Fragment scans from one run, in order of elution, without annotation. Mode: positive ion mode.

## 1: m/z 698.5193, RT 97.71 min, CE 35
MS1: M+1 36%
681.415: 100, 664.266: 28, 654.092: 33, 646.272: 25, 628.689: 41, 601.481: 62, 583.554: 28, 571.389: 76, 562.846: 33, 546.588: 29, 545.863: 44, 507.698: 33, 459.341: 52, 455.898: 60, 435.145: 29, 431.278: 25, 413.430: 31, 391.360: 38, 365.373: 39, 351.169: 25, 349.288: 28, 194.865: 42

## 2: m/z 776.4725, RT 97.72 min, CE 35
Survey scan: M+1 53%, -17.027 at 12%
759.216: 100, 671.263: 2, 655.371: 80, 611.320: 3, 551.351: 8, 477.140: 7, 373.411: 5, 353.019: 4, 329.305: 7

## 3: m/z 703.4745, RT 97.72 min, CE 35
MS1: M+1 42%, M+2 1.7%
686.433: 62, 685.825: 13, 629.397: 18, 605.550: 17, 604.595: 70, 603.543: 92, 589.512: 43, 585.998: 11, 563.505: 35, 545.594: 34, 410.284: 39, 409.351: 100, 407.360: 12, 392.359: 15, 391.423: 62, 374.411: 11, 373.336: 56, 353.388: 52, 336.373: 12, 335.297: 66, 318.229: 21, 317.376: 91

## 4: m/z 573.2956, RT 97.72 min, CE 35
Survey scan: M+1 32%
556.996: 2, 556.389: 3, 555.583: 3, 554.944: 4, 541.672: 3, 527.870: 3, 507.614: 9, 496.709: 6, 490.149: 100, 489.022: 60, 481.524: 5, 463.748: 6, 459.204: 3, 419.180: 2, 396.962: 3, 369.105: 3, 328.251: 6, 313.288: 3, 272.830: 4, 265.084: 3

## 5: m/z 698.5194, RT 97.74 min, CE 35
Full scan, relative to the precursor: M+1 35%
683.589: 29, 682.407: 43, 668.657: 91, 664.134: 25, 656.078: 42, 628.465: 16, 607.715: 31, 595.369: 33, 573.793: 33, 571.290: 17, 532.626: 73, 521.210: 15, 509.509: 27, 499.028: 15, 450.787: 65, 405.351: 20, 403.389: 31, 373.304: 22, 340.257: 15, 334.858: 18, 333.381: 30, 263.056: 100

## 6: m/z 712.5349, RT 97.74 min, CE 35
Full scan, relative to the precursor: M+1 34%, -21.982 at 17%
694.670: 7, 663.342: 5, 659.519: 5, 645.468: 30, 644.733: 11, 643.485: 2, 627.548: 34, 609.251: 4, 563.224: 12, 559.416: 2, 545.355: 100, 529.483: 5, 527.561: 8, 523.281: 9, 522.245: 4, 521.500: 5, 505.329: 29, 464.540: 2, 449.328: 3, 431.182: 2, 351.357: 9, 227.120: 4

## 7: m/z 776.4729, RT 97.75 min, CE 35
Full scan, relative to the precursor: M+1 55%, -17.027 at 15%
759.346: 100, 758.668: 9, 739.821: 2, 655.191: 79, 653.061: 3, 637.002: 3, 611.234: 4, 567.242: 2, 551.363: 9, 477.147: 4, 373.129: 3, 329.301: 4

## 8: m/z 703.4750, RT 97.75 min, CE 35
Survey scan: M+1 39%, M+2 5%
687.393: 5, 686.429: 11, 685.645: 24, 605.439: 9, 604.564: 31, 603.487: 100, 590.607: 6, 589.511: 22, 563.546: 10, 546.504: 10, 545.373: 30, 410.333: 30, 409.322: 76, 392.309: 13, 391.295: 41, 373.375: 28, 354.255: 11, 353.308: 39, 336.183: 9, 335.264: 49, 318.346: 11, 317.328: 45

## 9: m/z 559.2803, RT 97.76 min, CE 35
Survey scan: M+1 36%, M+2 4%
541.481: 9, 523.413: 3, 489.222: 100, 482.576: 3, 471.382: 2, 467.496: 4, 451.551: 3, 383.194: 3, 371.456: 3, 368.956: 14, 331.129: 2, 330.393: 4, 309.329: 2, 295.172: 3, 293.213: 5, 193.226: 2, 190.864: 3

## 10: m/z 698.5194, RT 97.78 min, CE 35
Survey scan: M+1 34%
682.676: 39, 681.745: 63, 681.056: 100, 671.726: 42, 657.813: 24, 655.357: 41, 649.729: 24, 646.544: 70, 634.378: 29, 632.830: 21, 629.653: 22, 604.302: 23, 586.974: 34, 571.287: 30, 563.366: 23, 546.381: 57, 527.693: 23, 453.852: 21, 398.926: 25, 333.267: 30, 327.356: 24, 291.782: 39

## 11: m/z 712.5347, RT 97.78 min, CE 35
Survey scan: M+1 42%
694.753: 3, 694.097: 4, 677.345: 3, 663.360: 14, 659.553: 3, 645.383: 23, 627.551: 34, 626.830: 3, 577.481: 3, 563.361: 11, 546.097: 3, 545.421: 100, 529.419: 4, 527.506: 15, 523.206: 7, 521.443: 4, 505.434: 24, 439.355: 4, 351.370: 6, 277.311: 3, 268.981: 3, 227.225: 3

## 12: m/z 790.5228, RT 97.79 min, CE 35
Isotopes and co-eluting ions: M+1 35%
773.445: 100, 772.378: 8, 755.397: 90, 754.379: 32, 673.374: 30, 672.281: 11, 656.159: 7, 655.364: 86, 650.841: 3, 633.333: 18, 632.276: 40, 615.471: 4, 614.279: 12, 579.030: 6, 506.431: 4, 495.506: 4, 485.071: 3, 374.027: 5, 351.814: 5, 329.178: 5, 316.116: 3, 309.106: 3

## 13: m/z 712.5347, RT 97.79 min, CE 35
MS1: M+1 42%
695.722: 17, 664.442: 7, 663.398: 12, 660.473: 11, 646.437: 30, 645.326: 24, 628.548: 39, 627.475: 43, 564.348: 9, 563.255: 30, 546.488: 100, 545.430: 90, 528.485: 12, 527.514: 12, 524.432: 9, 523.285: 8, 522.294: 8, 521.441: 14, 506.351: 19, 505.386: 20, 440.406: 8, 431.346: 9

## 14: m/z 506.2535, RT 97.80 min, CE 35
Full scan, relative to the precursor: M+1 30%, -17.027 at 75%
490.160: 100, 489.315: 29, 488.310: 16, 484.317: 6, 475.555: 5, 471.402: 8, 470.471: 4, 462.483: 4, 456.198: 4, 455.260: 6, 448.333: 6, 395.141: 5, 369.234: 7, 352.120: 12, 329.123: 4, 319.298: 5, 313.052: 4, 294.222: 7, 278.291: 21, 277.289: 27, 245.309: 4, 211.188: 9

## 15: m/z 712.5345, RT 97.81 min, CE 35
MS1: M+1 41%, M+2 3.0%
663.216: 4, 645.418: 36, 627.543: 25, 583.802: 2, 577.629: 2, 563.266: 9, 559.494: 3, 547.367: 2, 545.473: 100, 529.242: 5, 527.386: 9, 523.597: 3, 522.881: 6, 521.426: 14, 513.572: 2, 505.313: 36, 439.523: 3, 438.782: 3, 351.384: 4, 227.180: 4

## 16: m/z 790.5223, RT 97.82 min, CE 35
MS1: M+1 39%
773.371: 97, 772.193: 15, 755.384: 100, 754.168: 13, 737.507: 27, 736.581: 7, 717.377: 6, 697.039: 6, 677.571: 5, 673.319: 35, 672.132: 30, 656.426: 10, 655.393: 62, 654.412: 12, 633.429: 20, 632.123: 45, 615.587: 11, 614.466: 8, 613.326: 7, 538.269: 4, 464.063: 4, 463.315: 6

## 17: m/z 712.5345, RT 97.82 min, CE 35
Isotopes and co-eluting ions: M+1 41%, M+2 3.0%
695.374: 15, 682.699: 4, 677.496: 10, 660.571: 5, 646.497: 26, 645.464: 7, 628.501: 32, 627.017: 4, 610.405: 8, 563.595: 31, 546.230: 73, 545.405: 100, 538.337: 9, 530.550: 7, 529.392: 6, 528.519: 16, 520.507: 8, 506.466: 20, 505.578: 10, 487.902: 4, 457.185: 5, 347.357: 4

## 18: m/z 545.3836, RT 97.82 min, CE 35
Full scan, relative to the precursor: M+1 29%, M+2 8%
527.323: 100, 509.282: 19, 501.417: 7, 499.406: 5, 495.214: 6, 489.089: 8, 471.490: 15, 453.497: 16, 435.534: 11, 431.464: 12, 427.679: 4, 425.451: 5, 421.339: 6, 418.389: 4, 417.322: 5, 343.332: 4, 303.277: 4, 295.281: 7, 277.266: 76, 241.156: 6, 203.121: 4, 179.217: 4

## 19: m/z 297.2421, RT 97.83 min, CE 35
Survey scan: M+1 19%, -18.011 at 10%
279.190: 100, 261.302: 3, 255.010: 2, 253.027: 3, 239.164: 24, 212.837: 3, 211.055: 3, 197.088: 13, 138.983: 9

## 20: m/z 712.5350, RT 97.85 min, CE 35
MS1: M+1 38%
696.531: 5, 664.425: 7, 663.389: 5, 660.581: 7, 646.508: 23, 645.828: 6, 645.116: 15, 628.420: 27, 627.400: 16, 564.385: 6, 563.355: 14, 547.563: 8, 546.500: 100, 545.412: 91, 530.464: 6, 529.479: 5, 527.414: 8, 525.756: 5, 521.431: 8, 506.543: 25, 505.505: 17, 440.340: 9

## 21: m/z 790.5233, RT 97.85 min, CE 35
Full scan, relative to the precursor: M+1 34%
774.664: 2, 773.457: 100, 772.477: 9, 759.561: 2, 755.440: 84, 754.394: 18, 738.045: 4, 737.424: 6, 673.326: 36, 672.209: 7, 656.462: 3, 655.586: 57, 654.565: 18, 650.585: 2, 633.278: 21, 632.393: 23, 615.699: 5, 614.544: 19, 552.249: 3, 551.348: 3, 532.469: 3, 352.396: 3

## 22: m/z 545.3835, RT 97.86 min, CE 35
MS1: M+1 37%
527.544: 100, 526.731: 17, 514.959: 7, 509.552: 9, 501.431: 9, 499.409: 7, 491.250: 5, 489.537: 8, 473.373: 5, 471.452: 18, 470.504: 4, 461.408: 4, 453.533: 21, 435.370: 9, 431.358: 18, 429.464: 5, 425.508: 6, 351.321: 5, 347.387: 5, 295.183: 8, 277.261: 78, 185.152: 4

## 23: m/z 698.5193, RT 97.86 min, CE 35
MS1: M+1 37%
683.677: 37, 681.484: 34, 673.339: 17, 657.152: 15, 654.456: 19, 639.141: 21, 633.625: 19, 603.411: 100, 601.472: 52, 589.622: 31, 587.431: 72, 583.661: 22, 573.463: 19, 505.273: 17, 463.177: 21, 431.281: 22, 407.470: 16, 401.232: 22, 389.249: 36, 336.345: 18, 335.308: 58, 317.226: 31

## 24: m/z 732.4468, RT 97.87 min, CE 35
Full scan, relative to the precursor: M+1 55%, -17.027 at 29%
715.184: 100, 713.566: 3, 671.137: 3, 627.267: 2, 611.183: 61, 521.033: 3, 507.373: 6, 477.321: 2

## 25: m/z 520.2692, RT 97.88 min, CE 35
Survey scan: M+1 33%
502.787: 3, 489.122: 100, 471.462: 2, 369.087: 8, 293.033: 4

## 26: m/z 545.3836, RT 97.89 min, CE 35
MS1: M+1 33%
527.484: 100, 517.579: 3, 509.450: 14, 499.534: 6, 473.348: 5, 471.548: 12, 453.501: 9, 435.355: 15, 431.508: 6, 429.518: 3, 421.172: 9, 417.344: 5, 407.440: 3, 369.411: 2, 351.068: 3, 347.406: 2, 295.300: 10, 277.257: 65, 251.120: 4, 241.150: 5, 231.231: 3, 164.968: 2

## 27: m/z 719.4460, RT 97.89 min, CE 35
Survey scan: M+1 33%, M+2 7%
702.336: 18, 701.506: 100, 700.535: 50, 683.270: 19, 682.542: 15, 672.575: 21, 631.377: 31, 620.739: 21, 619.506: 35, 605.731: 38, 593.700: 66, 591.572: 18, 579.744: 20, 575.835: 14, 574.786: 14, 546.511: 22, 522.013: 13, 407.431: 17, 391.076: 53, 381.387: 21, 335.416: 19, 291.092: 15

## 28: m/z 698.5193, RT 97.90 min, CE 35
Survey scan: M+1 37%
683.659: 100, 682.431: 77, 665.529: 23, 656.087: 30, 641.915: 24, 632.200: 38, 615.488: 26, 612.878: 29, 603.627: 66, 601.629: 67, 589.533: 40, 587.509: 70, 573.455: 27, 547.489: 43, 546.471: 31, 529.644: 45, 491.422: 39, 465.409: 26, 445.427: 35, 405.362: 20, 365.254: 72, 333.284: 44

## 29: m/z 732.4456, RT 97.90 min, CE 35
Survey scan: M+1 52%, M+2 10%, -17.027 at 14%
715.296: 100, 713.505: 3, 696.575: 2, 611.263: 67, 523.206: 3, 507.302: 8, 477.224: 2

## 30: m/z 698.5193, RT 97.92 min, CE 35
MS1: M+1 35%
680.026: 17, 663.884: 6, 663.247: 30, 662.129: 6, 649.689: 7, 645.375: 48, 627.534: 15, 613.299: 18, 599.576: 13, 586.597: 5, 585.603: 5, 583.370: 7, 563.254: 41, 545.460: 100, 531.713: 10, 527.500: 10, 525.726: 6, 523.416: 9, 521.593: 6, 449.383: 10, 388.398: 8, 285.301: 7

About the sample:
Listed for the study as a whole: food metagenome, blank sample
Mass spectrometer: LTQ-FT (Thermo Fisher Scientific)
Sample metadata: organism: food metagenome; food: Tofu
Study: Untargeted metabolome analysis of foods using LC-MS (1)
